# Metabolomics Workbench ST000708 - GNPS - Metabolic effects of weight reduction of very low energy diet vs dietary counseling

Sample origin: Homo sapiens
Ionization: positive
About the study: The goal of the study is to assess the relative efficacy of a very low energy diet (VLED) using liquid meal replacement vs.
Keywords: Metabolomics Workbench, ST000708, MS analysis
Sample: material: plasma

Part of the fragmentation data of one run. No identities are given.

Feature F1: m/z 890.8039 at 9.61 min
279.2308:4 545.4535:6 575.5031:8 577.5208:59 591.4956:80 593.4781:6 603.5314:7 617.5120:100 873.7515:73

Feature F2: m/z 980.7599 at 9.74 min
281.0495:5 291.2303:6 355.0687:5 429.0893:7 430.0892:5 503.1035:5 504.1024:4 655.4919:10 822.6584:5 963.7204:100 980.7604:38

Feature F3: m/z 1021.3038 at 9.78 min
59.0611:4 847.6538:1 961.5892:4 961.6242:4 1021.2983:100

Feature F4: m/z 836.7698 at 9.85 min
88.1128:25 523.4613:1 549.4864:3 577.5151:16 605.5540:4 836.7624:100

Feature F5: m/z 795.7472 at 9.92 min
494.4250:23 495.4327:39 496.4371:67 497.4467:76 498.4497:50 520.4432:44 521.4480:86 522.4504:72 523.4666:22 549.4761:33 550.4856:39 576.5045:31 577.5084:82 578.5123:100

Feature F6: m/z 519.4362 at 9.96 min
57.0730:3 129.1006:6 519.4362:100

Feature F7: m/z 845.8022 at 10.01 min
545.4547:24 546.4584:42 547.4703:62 548.4739:100 549.4868:23 550.4901:43 572.4742:31 573.4866:26 574.4893:55 576.5042:16 599.5015:28 600.5053:67 602.5205:24 828.7128:68

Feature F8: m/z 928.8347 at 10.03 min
100.1132:18 102.1278:100 547.4597:14 817.5052:16 817.5331:11 863.5786:9 863.6151:7 886.6827:9 893.6086:22 893.6866:7 893.7542:7 911.6975:11 911.7374:47 911.7814:18

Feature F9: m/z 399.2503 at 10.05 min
149.1353:6 197.0815:45 199.0712:8 211.0980:6 231.1065:9 256.9615:6 271.1333:8 299.1677:8 338.9665:14 339.2379:6 349.2128:6 367.2278:12 381.2448:19 399.2560:100

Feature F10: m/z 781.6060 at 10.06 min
197.0776:11 507.4492:3 508.4430:10 522.4611:4 523.4741:5 524.4685:5 535.4664:4 538.4884:4 551.5045:8 552.4988:10 552.5146:2 552.5391:3 566.5190:2 781.6107:100

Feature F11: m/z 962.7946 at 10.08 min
100.1123:2 599.5143:2 600.5238:4 675.5118:6 877.7087:46 902.7045:16 902.7333:13 902.7734:10 904.7263:6 945.7308:3 945.7742:3 945.8077:9 962.7965:100

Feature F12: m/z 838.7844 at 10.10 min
88.1127:31 551.4995:4 579.5342:2 653.5468:1 761.5039:2 836.0168:1 838.7776:100

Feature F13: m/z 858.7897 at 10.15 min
559.4698:33 561.4855:100 563.5022:34 573.4877:24 575.5016:8 577.5194:4 585.4879:17 587.5025:19 599.5031:66 601.5175:18 823.7223:6 841.7258:44

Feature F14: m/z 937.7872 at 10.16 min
59.0633:4 570.4642:2 576.5101:2 577.5179:2 825.6891:3 852.7053:34 852.7356:15 877.6616:4 877.6893:2 901.6714:2 920.7499:2 937.7946:100

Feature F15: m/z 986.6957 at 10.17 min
687.5756:5 825.6959:15 826.6835:4 828.7032:5 852.6871:4 852.7124:5 901.7177:65 927.6922:7 928.7118:5 928.7589:3 986.7017:100

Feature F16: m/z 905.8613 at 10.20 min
102.1279:100 103.1306:12 575.5038:8 623.4929:5 649.5183:5

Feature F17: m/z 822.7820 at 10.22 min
521.4511:26 522.4579:43 523.4630:63 524.4721:62 525.4771:64 548.4727:76 549.4783:100 550.4919:23 551.4933:30 576.5042:45 577.5108:66 578.5192:28 579.5211:46 605.5402:22

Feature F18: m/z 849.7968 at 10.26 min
548.4709:17 549.4749:40 550.4849:55 551.4913:57 552.4970:53 553.5095:22 554.5110:20 574.4896:38 575.4902:80 576.4962:100 577.5058:39 578.5115:33 604.5277:18 832.7316:41

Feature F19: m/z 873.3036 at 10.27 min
573.4856:42 574.4887:44 575.4999:100 576.5036:85 577.5161:22 578.5199:24 599.5010:68 600.5048:69 601.5165:23 602.5187:27 838.7321:9 855.7388:16 856.7431:63 870.9785:5

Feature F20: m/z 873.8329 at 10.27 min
573.4859:41 574.4887:62 575.5000:71 576.5031:100 577.5164:24 578.5192:41 599.5007:55 600.5044:85 601.5173:22 602.5190:44 604.5354:6 838.7344:16 856.7425:91 870.9794:7

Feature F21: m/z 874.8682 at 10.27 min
573.4843:14 574.4896:42 575.4965:71 576.5048:92 577.5075:100 578.5200:25 579.5238:25 599.5023:20 600.5049:65 601.5086:82 602.5202:21 603.5231:27 839.7364:12 857.7476:82

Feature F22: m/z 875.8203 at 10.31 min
574.4864:24 575.4924:58 576.4987:95 577.5070:89 578.5123:100 579.5228:34 580.5240:28 600.5015:29 601.5054:75 602.5118:82 603.5228:15 604.5270:16 840.7415:15 858.7524:95

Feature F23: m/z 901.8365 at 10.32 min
597.8594:11 599.4982:10 600.5031:41 601.5095:80 602.5152:100 603.5236:84 604.5273:76 605.5380:19 606.5413:14 613.8918:6 627.5248:5 628.5275:6 866.7559:8 884.7671:86

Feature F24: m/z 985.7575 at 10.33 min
827.7083:18 903.7317:100

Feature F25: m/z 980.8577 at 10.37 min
100.1120:6 429.0916:2 601.5082:2 611.4448:2 611.4776:2 612.4677:2 638.4921:2 640.4999:3 655.4849:2 920.7192:4 945.8128:2 963.7086:10 963.7550:2 980.8521:100

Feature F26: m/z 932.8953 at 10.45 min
74.0986:7 88.1129:10 100.1142:6 102.1283:100 649.4975:9 929.8994:5

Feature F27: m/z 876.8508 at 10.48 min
574.4886:6 575.4996:34 576.5040:82 577.5087:100 578.5192:74 579.5228:78 601.5154:21 602.5202:75 603.5229:88 604.5349:11 605.5382:14 841.7510:6 859.7622:34 873.9849:5

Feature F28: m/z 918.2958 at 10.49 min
612.8829:19 613.8884:100 614.8943:19

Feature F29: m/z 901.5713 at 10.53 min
577.5153:8 578.5193:14 599.5009:23 600.5043:40 601.5163:67 602.5192:100 603.5319:54 604.5352:80 605.5477:7 606.5509:13 627.5315:8 628.5354:19 866.7658:10 884.7750:60

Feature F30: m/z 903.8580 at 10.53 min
579.5232:7 600.5058:13 601.5098:35 602.5181:62 603.5250:89 604.5294:100 605.5389:64 606.5435:54 607.5559:6 608.5596:6 629.5405:10 630.5462:9 868.7739:7 886.7817:56
